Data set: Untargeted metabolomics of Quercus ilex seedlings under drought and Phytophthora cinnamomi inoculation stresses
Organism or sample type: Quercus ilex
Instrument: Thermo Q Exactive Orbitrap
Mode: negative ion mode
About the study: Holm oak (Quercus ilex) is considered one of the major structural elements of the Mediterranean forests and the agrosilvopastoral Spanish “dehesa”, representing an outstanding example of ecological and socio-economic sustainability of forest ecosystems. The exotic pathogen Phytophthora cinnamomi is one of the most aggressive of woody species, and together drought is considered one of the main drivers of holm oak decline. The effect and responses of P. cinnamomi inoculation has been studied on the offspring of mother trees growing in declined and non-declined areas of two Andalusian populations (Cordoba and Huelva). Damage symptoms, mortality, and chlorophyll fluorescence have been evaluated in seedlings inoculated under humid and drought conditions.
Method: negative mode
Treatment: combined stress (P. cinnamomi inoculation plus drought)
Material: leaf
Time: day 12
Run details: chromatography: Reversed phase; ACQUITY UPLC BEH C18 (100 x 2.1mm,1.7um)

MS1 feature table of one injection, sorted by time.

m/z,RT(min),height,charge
398.088,5.57,1.6e6,1
451.104,5.57,1.4e6,1
679.262,5.57,7.8e5,1
577.211,5.57,6.2e5,-
407.171,5.57,6.1e5,-
535.182,5.57,5.3e5,-
565.096,5.57,4.4e5,1
581.187,5.57,4.3e5,-
671.217,5.57,4.2e5,-
413.109,5.57,3.6e5,-
443.153,5.59,2.2e6,1
451.124,5.59,1.5e6,1
200.129,5.59,1.2e6,-
485.188,5.59,1.0e6,-
609.146,5.59,4.4e5,-
273.077,5.60,3.2e6,-
495.187,5.60,2.7e6,1
387.070,5.60,2.5e6,-
137.024,5.60,2.5e6,-
591.190,5.60,1.5e6,1
166.994,5.60,1.4e6,-
319.082,5.60,1.0e6,-
359.125,5.60,1.0e6,-
481.135,5.60,9.1e5,1
195.066,5.60,8.5e5,-
384.935,5.60,7.5e5,-
449.181,5.60,7.2e5,-
521.127,5.60,7.2e5,-
407.134,5.60,6.8e5,-
565.117,5.60,6.4e5,-
575.214,5.60,6.4e5,-
160.040,5.60,4.7e5,-
397.171,5.60,4.4e5,-
341.064,5.60,3.6e5,-
477.067,5.61,1.5e6,-
449.072,5.61,1.5e6,-
415.161,5.61,1.3e6,-
660.208,5.61,9.7e5,-
347.150,5.61,7.4e5,-
199.097,5.61,6.8e5,-
487.145,5.61,5.5e5,-
529.153,5.61,5.4e5,-
177.056,5.61,4.8e5,-
511.240,5.61,4.7e5,-
341.087,5.61,3.9e5,-
241.108,5.61,3.7e5,-
317.124,5.61,3.6e5,-
299.113,5.61,3.6e5,-
249.022,5.63,3.8e6,1
509.166,5.63,2.5e6,1
363.015,5.63,2.3e6,1
781.271,5.63,1.2e6,1
491.167,5.63,1.1e6,-
623.159,5.63,1.1e6,-
427.122,5.63,1.0e6,-
285.061,5.63,9.1e5,-
457.112,5.63,5.9e5,-
301.119,5.63,3.9e5,-
867.090,5.64,2.7e6,1
627.229,5.64,2.1e6,1
501.029,5.64,2.0e6,1
843.287,5.64,1.6e6,1
541.207,5.64,1.3e6,1
431.025,5.64,9.6e5,-
449.036,5.64,9.4e5,-
265.075,5.64,8.9e5,-
261.134,5.64,7.7e5,-
134.895,5.64,6.6e5,-
649.211,5.64,6.3e5,-
679.200,5.64,5.1e5,-
194.906,5.64,4.8e5,-
463.052,5.64,4.5e5,-
553.000,5.64,3.7e5,-
512.203,5.64,3.6e5,-
247.064,5.65,3.0e6,-
377.181,5.65,2.9e6,1
403.161,5.65,1.2e6,1
605.206,5.65,1.1e6,1
403.197,5.65,7.8e5,-
589.191,5.65,5.0e5,-
577.963,5.65,3.9e5,-
487.306,5.67,3.9e6,1
583.280,5.67,3.5e6,1
173.082,5.67,3.1e6,-
617.133,5.67,2.4e6,1
514.324,5.67,1.7e6,1
569.265,5.67,1.2e6,-
431.192,5.67,1.1e6,1
537.198,5.67,1.0e6,1
671.255,5.67,9.6e5,-
563.312,5.67,7.8e5,-
381.132,5.67,7.1e5,-
549.306,5.67,6.7e5,-
582.424,5.67,6.2e5,-
571.128,5.67,5.0e5,-
361.150,5.67,4.4e5,-
511.181,5.67,4.3e5,-
470.178,5.67,3.7e5,-
601.117,5.67,3.7e5,-
463.086,5.68,3.2e6,-
447.187,5.68,3.0e6,1
515.190,5.68,1.8e6,1
392.164,5.68,1.8e6,1
385.150,5.68,1.7e6,-
515.174,5.68,1.5e6,-
279.124,5.68,1.4e6,-
175.097,5.68,1.1e6,-
445.170,5.68,1.1e6,1
499.143,5.68,1.1e6,-
645.177,5.68,1.1e6,1
597.219,5.68,1.0e6,1
597.149,5.68,9.7e5,1
661.193,5.68,8.8e5,1
505.192,5.68,8.4e5,1
578.130,5.68,6.6e5,1
611.164,5.68,6.1e5,-
349.092,5.68,6.0e5,-
555.169,5.68,4.5e5,-
367.139,5.68,3.7e5,-
477.198,5.70,2.3e6,1
559.218,5.70,2.2e6,1
166.994,5.70,2.2e6,-
417.176,5.70,2.1e6,1
563.195,5.70,1.6e6,1
154.974,5.70,1.6e6,-
565.229,5.70,1.2e6,-
531.169,5.70,1.1e6,-
603.229,5.70,9.6e5,-
152.978,5.70,9.4e5,-
611.234,5.70,6.8e5,-
533.186,5.70,3.8e5,-
485.188,5.71,2.6e6,1
112.982,5.71,2.2e6,-
551.213,5.71,1.9e6,1
384.935,5.71,9.5e5,-
553.175,5.71,9.2e5,-
465.198,5.71,8.4e5,-
547.180,5.71,6.9e5,-
585.234,5.71,4.6e5,-
435.130,5.71,4.1e5,-
393.177,5.72,2.6e6,1
491.153,5.72,2.0e6,1
471.187,5.72,1.7e6,-
539.174,5.72,1.5e6,-
377.160,5.72,1.5e6,1
307.140,5.72,1.2e6,-
417.140,5.72,7.9e5,1
102.957,5.72,4.6e5,-
431.152,5.72,3.5e5,-
259.110,5.74,1.4e6,-
521.166,5.74,1.4e6,1
429.153,5.74,1.1e6,-
535.218,5.74,1.1e6,1
368.056,5.74,1.1e6,-
523.181,5.74,9.9e5,1
337.127,5.74,8.9e5,-
179.108,5.74,8.1e5,-
607.260,5.74,7.1e5,-
203.129,5.74,4.0e5,-
563.233,5.74,3.5e5,-
569.187,5.75,3.1e6,1
423.166,5.75,2.9e6,1
507.208,5.75,9.3e5,1
575.214,5.75,7.5e5,-
555.207,5.75,5.3e5,-
599.197,5.75,3.8e5,-
747.271,5.76,2.4e6,1
489.161,5.76,1.9e6,1
451.103,5.76,1.8e6,1
539.234,5.76,1.5e6,-
551.177,5.76,1.4e6,1
567.208,5.76,1.3e6,-
699.272,5.76,7.2e5,-
399.129,5.76,6.5e5,-
455.060,5.76,5.5e5,-
557.148,5.76,4.2e5,-
551.234,5.76,4.1e5,-
603.246,5.76,3.6e5,-
597.219,5.78,2.7e6,1
375.166,5.78,2.7e6,1
601.229,5.78,1.1e6,1
443.154,5.78,8.3e5,-
501.161,5.78,6.9e5,-
703.227,5.78,5.8e5,-
449.203,5.78,5.7e5,1
463.182,5.78,4.8e5,-
363.166,5.78,3.9e5,-
513.122,5.78,3.6e5,-
555.223,5.79,4.1e6,1
505.208,5.79,2.1e6,-
619.201,5.79,1.2e6,-
509.163,5.79,1.1e6,1
427.122,5.79,1.0e6,-
539.153,5.79,8.6e5,-
575.196,5.79,8.4e5,-
457.112,5.79,6.3e5,-
483.164,5.79,6.1e5,-
623.212,5.79,5.0e5,-
431.059,5.80,2.5e6,-
317.066,5.80,1.8e6,-
